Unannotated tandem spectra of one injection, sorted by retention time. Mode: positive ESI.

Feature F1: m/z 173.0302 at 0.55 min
150.014[100], 122.019[66], 132.004[36], 99.004[11], 100.112[6], 128.143[5]

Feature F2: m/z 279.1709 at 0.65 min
279.170[100], 80.948[36], 162.091[8], 82.946[4], 90.977[4], 219.057[4]

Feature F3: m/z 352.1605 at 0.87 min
104.107[100], 352.160[72], 132.102[22]

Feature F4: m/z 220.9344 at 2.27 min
90.977[100], 161.096[11], 179.106[6], 165.055[6]

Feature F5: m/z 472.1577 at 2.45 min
184.073[100], 86.097[14], 472.158[11], 125.000[7]

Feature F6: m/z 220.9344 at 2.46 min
90.977[100], 161.096[8], 179.106[6], 165.055[5], 111.045[4]

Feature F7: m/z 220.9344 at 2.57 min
90.977[100], 161.096[11], 179.106[8], 165.054[6]

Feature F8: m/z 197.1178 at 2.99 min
137.096[100], 139.075[79], 179.107[71], 197.115[60], 109.065[51], 95.086[51], 161.096[43], 151.075[41], 123.081[40], 109.101[35], 107.086[25], 99.044[23], 133.101[23], 137.060[22]

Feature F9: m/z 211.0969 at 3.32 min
151.075[100], 123.081[95], 109.065[94], 153.055[63], 153.091[53], 211.094[53], 151.112[45], 165.091[45], 107.086[43], 165.127[37], 109.101[37], 111.081[35], 123.117[35], 118.094[31]

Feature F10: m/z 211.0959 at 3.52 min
151.075[100], 109.065[86], 153.055[77], 211.094[70], 123.042[65], 123.081[50], 165.091[46], 193.086[29], 111.044[28], 151.112[24], 109.101[22], 153.091[19], 107.086[18], 81.070[17]

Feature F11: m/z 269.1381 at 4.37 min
167.107[100], 269.137[90], 209.117[73], 123.081[56], 251.091[50], 151.075[42], 153.055[38], 223.096[38], 251.128[37], 207.100[36], 149.096[36], 191.107[33], 233.117[33], 193.086[32]

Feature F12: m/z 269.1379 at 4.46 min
269.136[100], 167.107[21], 209.117[17], 123.081[17], 139.075[16], 151.075[14], 191.107[11], 251.127[11], 97.065[10], 109.065[9], 149.096[9], 153.055[8], 193.086[8], 121.101[7]

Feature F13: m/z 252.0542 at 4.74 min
247.049[100], 229.038[41], 194.087[35], 193.083[12], 203.059[10], 101.060[7], 221.070[7], 234.119[5], 165.091[5], 118.095[5], 123.081[5], 185.049[5], 80.948[4]

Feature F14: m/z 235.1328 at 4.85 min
175.112[100], 177.091[84], 101.060[64], 235.132[56], 193.122[45], 123.081[45], 135.081[44], 217.086[37], 133.101[34], 217.122[32], 149.096[26], 151.112[26], 157.101[25], 109.065[22]

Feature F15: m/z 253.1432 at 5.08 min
253.142[100], 195.101[58], 123.081[56], 177.091[48], 175.112[47], 135.080[45], 235.133[36], 193.122[34], 111.081[34], 153.091[29], 137.060[25], 109.065[24], 125.060[24], 107.086[22]

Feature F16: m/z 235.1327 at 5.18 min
101.060[100], 175.112[66], 235.132[53], 177.091[43], 135.080[36], 217.122[27], 193.122[26], 123.081[26], 133.101[25], 109.065[22], 107.086[20], 149.096[19], 157.101[16], 97.065[15]

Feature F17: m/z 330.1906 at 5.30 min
295.154[100], 123.081[50], 277.144[40], 267.159[39], 97.065[34], 169.086[27], 125.060[27], 249.149[26], 209.117[26], 109.065[25], 139.076[25], 111.044[21], 295.118[20], 165.091[20]

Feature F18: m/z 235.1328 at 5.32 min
235.132[100], 175.112[90], 123.081[65], 177.091[60], 193.122[55], 101.060[52], 100.084[50], 133.101[46], 99.081[43], 125.060[43], 107.086[36], 118.094[34], 117.091[34], 217.122[33]

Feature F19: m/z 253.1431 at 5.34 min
195.101[100], 153.091[90], 253.141[83], 111.081[58], 137.060[54], 123.081[50], 175.112[38], 135.080[37], 193.122[31], 177.091[28], 235.133[25], 125.060[19], 107.086[17], 101.060[16]

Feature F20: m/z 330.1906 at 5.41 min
295.154[100], 123.081[98], 169.086[70], 209.116[70], 97.065[64], 277.144[50], 125.060[49], 109.065[45], 267.159[43], 249.148[41], 111.081[40], 237.113[38], 153.091[37], 165.091[36]

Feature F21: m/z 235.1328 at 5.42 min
235.131[100], 125.060[84], 175.112[41], 97.065[36], 217.122[28], 193.122[26], 83.050[25], 123.081[24], 177.091[21], 109.065[18], 133.101[17], 135.080[15], 137.060[14], 99.081[14]

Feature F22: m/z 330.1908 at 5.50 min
295.154[100], 123.081[74], 139.076[66], 97.065[66], 277.143[63], 267.159[53], 249.148[47], 109.065[47], 169.085[45], 125.060[42], 113.060[41], 153.091[38], 111.081[38], 137.096[37]

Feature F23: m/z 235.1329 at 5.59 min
235.131[100], 175.112[23], 123.081[17], 177.091[17], 193.122[16], 217.122[12], 125.060[11], 147.116[9], 135.080[8], 119.086[8], 133.101[8], 151.112[8], 157.101[7], 107.086[7]

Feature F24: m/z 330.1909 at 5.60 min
123.081[100], 295.154[83], 125.060[63], 330.196[55], 235.133[52], 277.143[52], 111.081[48], 97.065[41], 109.065[40], 139.076[40], 169.086[35], 153.091[35], 175.112[35], 113.060[33]

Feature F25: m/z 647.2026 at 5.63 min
231.060[100], 439.132[63], 271.053[56]

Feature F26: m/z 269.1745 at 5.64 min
123.081[100], 111.081[57], 269.173[57], 153.091[49], 97.065[48], 121.101[45], 109.065[42], 191.143[41], 149.096[41], 251.128[37], 165.091[36], 151.075[35], 251.164[34], 113.060[34]

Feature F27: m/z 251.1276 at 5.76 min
251.126[100], 177.091[68], 233.117[51], 111.044[47], 167.107[44], 209.117[43], 191.106[27], 149.096[26], 123.081[21], 193.086[20], 205.122[15], 121.101[15], 163.111[15], 151.076[14]

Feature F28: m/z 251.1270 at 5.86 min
251.126[100], 167.107[35], 123.081[29], 111.044[28], 191.106[20], 209.117[19], 233.117[16], 149.096[15], 121.101[15], 177.091[12], 193.086[11], 163.112[10], 151.075[10], 97.065[9]

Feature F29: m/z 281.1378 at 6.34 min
123.081[100], 281.137[95], 151.075[53], 109.065[42], 111.044[33], 263.127[22], 175.112[22], 221.117[21], 223.097[19], 263.163[18], 203.106[17], 235.132[17], 207.136[15], 111.081[15]

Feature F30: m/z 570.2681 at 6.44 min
184.073[100], 86.097[15], 570.266[11], 125.000[6]

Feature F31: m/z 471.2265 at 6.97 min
273.101[100], 291.111[81], 471.226[63], 255.090[31], 237.080[6], 86.097[5], 199.064[5], 80.948[4], 123.081[4]

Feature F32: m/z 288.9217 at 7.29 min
226.180[100], 90.977[14], 180.175[11], 244.191[6], 220.935[6], 208.169[6], 163.148[5]

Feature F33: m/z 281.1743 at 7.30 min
123.081[100], 281.173[70], 193.122[16], 263.164[13], 109.065[12], 121.101[12], 179.107[10], 109.102[9], 235.133[9], 97.065[9], 207.101[9], 175.112[8], 223.132[8], 82.945[8]

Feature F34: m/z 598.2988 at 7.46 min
184.073[100], 86.097[15], 598.298[12], 125.000[7]

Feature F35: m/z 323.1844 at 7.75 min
323.183[100], 165.091[42], 109.102[36], 137.096[34], 123.081[32], 305.174[21], 221.154[18], 95.086[16], 125.060[15], 163.112[14], 109.065[13], 207.102[12], 263.163[10], 305.138[10]

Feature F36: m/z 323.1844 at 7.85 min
323.183[100], 165.091[48], 109.101[37], 137.096[29], 123.081[28], 305.174[22], 221.154[21], 101.060[14], 163.112[13], 125.060[13], 109.065[11], 97.065[11], 207.102[9], 265.143[9]

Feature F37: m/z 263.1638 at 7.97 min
263.162[100], 157.122[77], 121.101[62], 123.081[40], 202.989[25], 159.117[24], 201.164[23], 147.117[14], 245.153[12], 217.158[10], 185.133[9], 125.060[9], 145.101[7], 199.148[7]

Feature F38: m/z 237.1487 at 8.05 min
179.107[100], 123.081[70], 237.147[69], 137.096[28], 99.045[24], 159.117[19], 121.102[17], 177.127[15], 95.086[13], 107.086[12], 119.086[11], 139.076[11], 109.102[11], 219.138[11]

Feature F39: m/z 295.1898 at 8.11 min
123.081[100], 295.189[76], 179.107[27], 90.977[25], 159.117[23], 99.081[21], 97.065[19], 121.101[17], 137.096[16], 95.086[15], 219.138[15], 173.132[15], 277.179[14], 119.086[14]

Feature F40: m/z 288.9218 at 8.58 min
90.977[100], 220.934[42], 254.183[6], 123.081[5], 243.138[5], 95.086[5], 170.090[5], 121.101[5], 119.086[4], 271.132[4]

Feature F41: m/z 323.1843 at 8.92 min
323.183[100], 141.091[65], 123.081[61], 95.086[32], 265.143[31], 109.065[26], 97.065[22], 109.102[20], 263.128[19], 305.211[18], 305.174[17], 165.091[16], 221.117[16], 111.081[16]

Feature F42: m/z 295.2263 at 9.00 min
123.081[100], 109.102[73], 149.133[69], 137.096[64], 295.225[59], 121.101[51], 221.117[50], 97.065[49], 221.082[45], 95.086[44], 141.091[44], 165.055[40], 107.086[37], 119.086[36]

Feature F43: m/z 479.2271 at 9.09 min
331.154[100], 289.143[83], 275.091[36], 233.081[29], 479.226[22], 257.118[18], 299.127[17], 243.065[16], 317.138[16], 215.107[15], 201.054[14], 195.101[13], 271.133[8], 293.103[8]

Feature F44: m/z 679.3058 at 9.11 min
355.149[100], 369.128[72], 215.065[42], 256.068[22], 233.076[15], 157.995[6], 255.133[5], 369.161[5], 333.168[5], 171.076[5]

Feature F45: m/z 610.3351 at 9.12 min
184.073[100], 86.097[15], 610.335[13], 125.000[7]

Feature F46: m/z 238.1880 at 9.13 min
210.121[100], 192.110[17], 154.058[13], 111.044[11], 112.048[10], 182.126[9], 153.055[9], 238.188[8], 209.117[8], 164.115[5], 182.053[5], 220.178[5]

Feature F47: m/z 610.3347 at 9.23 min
184.073[100], 86.097[14], 610.336[11], 125.000[7]

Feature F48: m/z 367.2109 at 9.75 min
367.207[100], 123.081[91], 237.112[57], 95.086[52], 151.112[51], 109.102[49], 317.175[47], 139.075[44], 137.096[41], 107.086[40], 121.102[39], 299.164[38], 179.106[37], 97.065[37]

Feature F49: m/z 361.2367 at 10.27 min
361.236[100], 127.075[17], 141.092[13], 109.102[13], 123.081[11], 95.086[11], 109.065[10], 121.101[10], 81.070[10], 97.065[10], 107.086[9], 137.096[8], 113.096[8], 259.169[8]

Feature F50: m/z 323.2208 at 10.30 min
221.154[100], 323.220[51], 95.086[28], 109.102[26], 123.081[24], 91.055[17], 137.096[17], 123.117[15], 81.070[14], 119.086[12], 165.091[12], 107.086[12], 291.160[12], 121.101[12]

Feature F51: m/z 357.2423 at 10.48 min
357.241[100], 315.232[91], 219.174[48], 259.169[45], 297.221[36], 203.107[33], 123.081[24], 201.127[19], 301.180[15], 151.075[12], 109.065[11], 163.112[11], 145.065[8], 245.117[7]

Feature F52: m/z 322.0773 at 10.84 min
299.062[100], 283.030[17], 281.051[13], 89.060[8], 151.097[7], 266.999[4]

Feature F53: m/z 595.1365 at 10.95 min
299.062[100], 355.070[31], 225.043[21], 285.011[17], 281.051[14], 91.058[12], 223.064[12], 283.031[7], 297.083[7], 227.022[6], 123.081[5]

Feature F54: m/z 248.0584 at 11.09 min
225.043[100], 227.022[23], 161.082[15], 179.093[9], 137.082[8], 220.120[5]

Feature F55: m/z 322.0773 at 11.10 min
299.062[100], 283.030[16], 281.051[13], 266.998[5]

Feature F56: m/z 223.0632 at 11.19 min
223.064[100], 123.081[59], 111.081[55], 121.101[47], 95.086[32], 109.102[32], 93.070[31], 107.086[30], 111.117[30], 145.101[30], 81.071[29], 137.096[29], 123.117[26], 163.112[25]

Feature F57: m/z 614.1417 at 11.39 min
91.058[100], 299.062[77], 359.028[59], 223.063[57], 225.042[54], 167.056[49], 418.995[39], 344.975[39], 149.044[34], 415.036[34], 358.069[24], 355.069[19], 356.071[19], 475.003[19]

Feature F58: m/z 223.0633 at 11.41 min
223.064[100], 209.012[12], 207.033[12], 107.086[9], 177.113[9], 121.101[6], 109.102[5], 123.080[5], 89.019[5], 131.086[5], 122.071[5], 95.086[5], 210.990[5], 214.985[4]

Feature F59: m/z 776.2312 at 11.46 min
355.070[100], 299.062[91], 91.058[74], 285.010[73], 359.028[66], 223.063[34], 225.043[28], 429.091[24], 371.101[23], 268.977[22], 149.045[20], 167.055[17], 281.052[16], 415.035[10]

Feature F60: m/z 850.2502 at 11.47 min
355.070[100], 91.058[64], 359.028[64], 299.062[62], 285.010[61], 167.055[23], 371.101[22], 429.089[21], 225.042[21], 223.063[19], 268.978[17], 149.045[11], 373.081[11], 281.051[10]

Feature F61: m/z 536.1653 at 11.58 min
299.062[100], 167.055[27], 149.045[20], 281.051[16], 344.976[16], 91.058[14], 415.036[12], 283.030[9], 239.095[8], 359.028[8], 225.043[5], 223.063[5]

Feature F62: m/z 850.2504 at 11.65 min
355.070[100], 91.058[77], 299.062[72], 285.010[61], 359.028[59], 225.043[26], 223.063[22], 371.101[21], 429.089[21], 167.056[20], 268.978[15], 149.045[14], 303.021[12], 373.080[11]

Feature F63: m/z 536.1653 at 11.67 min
299.061[100], 167.055[26], 149.045[21], 281.051[16], 344.976[16], 91.058[13], 415.036[12], 359.028[8], 283.030[8], 239.095[8], 225.043[5], 223.063[4]

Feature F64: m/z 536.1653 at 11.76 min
299.062[100], 167.055[27], 149.045[19], 344.976[17], 281.051[15], 91.058[14], 415.036[12], 359.028[8], 283.030[8], 239.095[8], 225.043[5], 223.063[5], 221.084[4]

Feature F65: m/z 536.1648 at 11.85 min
299.062[100], 167.055[27], 149.045[20], 344.976[17], 281.051[15], 91.058[13], 415.036[13], 359.028[10], 239.095[8], 283.030[8], 225.043[5]

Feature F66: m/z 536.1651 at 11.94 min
299.062[100], 167.055[29], 149.045[20], 281.051[15], 344.976[15], 415.036[14], 91.058[13], 359.029[10], 283.030[9], 239.095[7], 225.043[6], 223.063[5]

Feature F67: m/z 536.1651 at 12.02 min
299.061[100], 167.055[27], 149.045[21], 344.976[18], 281.051[15], 91.058[13], 415.036[13], 359.028[9], 239.095[8], 283.030[8], 225.042[5]

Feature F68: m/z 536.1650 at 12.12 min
299.062[100], 167.055[26], 149.045[21], 344.976[18], 281.051[14], 415.036[13], 91.058[13], 359.028[9], 283.030[9], 239.094[8], 225.042[6], 223.064[5]

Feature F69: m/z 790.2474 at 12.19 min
237.079[100], 299.062[95], 355.070[93], 91.058[74], 359.028[73], 285.010[58], 167.055[27], 429.088[24], 371.101[23], 225.043[21], 268.978[18], 149.045[17], 223.064[15], 373.081[11]

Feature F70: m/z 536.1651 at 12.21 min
299.062[100], 167.055[29], 149.045[20], 344.976[15], 281.051[15], 91.058[11], 415.036[10], 359.028[8], 239.094[8], 283.030[7], 223.063[4], 225.043[4]

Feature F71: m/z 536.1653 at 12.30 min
299.062[100], 167.055[26], 149.045[19], 344.976[14], 281.051[14], 91.058[14], 415.036[12], 359.029[8], 283.030[8], 239.095[7], 225.042[6], 223.064[5]

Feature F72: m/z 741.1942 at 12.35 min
299.062[100], 359.029[34], 91.058[33], 167.056[32], 149.045[19], 344.978[14], 239.095[14], 225.043[12], 281.052[12], 283.031[11], 285.008[11], 415.037[10], 221.084[8], 355.071[7]

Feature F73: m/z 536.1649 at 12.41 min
299.062[100], 167.055[28], 149.045[18], 344.976[17], 281.051[15], 91.058[12], 415.037[12], 359.028[8], 239.096[8], 283.030[7], 223.065[5], 225.043[5], 221.084[5]

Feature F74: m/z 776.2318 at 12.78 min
355.070[100], 299.062[93], 91.058[72], 359.028[61], 285.010[61], 223.064[34], 167.055[28], 225.043[27], 371.101[24], 429.089[23], 268.978[19], 149.045[18], 373.080[14], 281.051[14]

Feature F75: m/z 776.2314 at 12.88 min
355.070[100], 299.062[80], 359.028[60], 91.058[58], 285.010[43], 371.100[30], 429.090[27], 223.064[25], 167.055[21], 225.043[19], 373.081[13], 281.051[12], 149.045[12], 268.979[10]

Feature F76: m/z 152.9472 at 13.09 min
89.003[100], 111.969[69], 117.960[51], 98.008[41], 100.015[31], 135.970[23], 112.018[23], 88.005[19], 129.979[17], 140.976[16], 88.953[13], 115.964[11], 101.012[10], 97.010[7]

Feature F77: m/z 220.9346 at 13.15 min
90.977[100], 161.096[11], 165.055[9], 179.107[7]

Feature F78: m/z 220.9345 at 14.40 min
90.977[100], 161.096[10], 179.106[8], 165.055[8]

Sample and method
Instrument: Q Exactive
Run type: blank
Method: IODA acquisition, positive mode
Study: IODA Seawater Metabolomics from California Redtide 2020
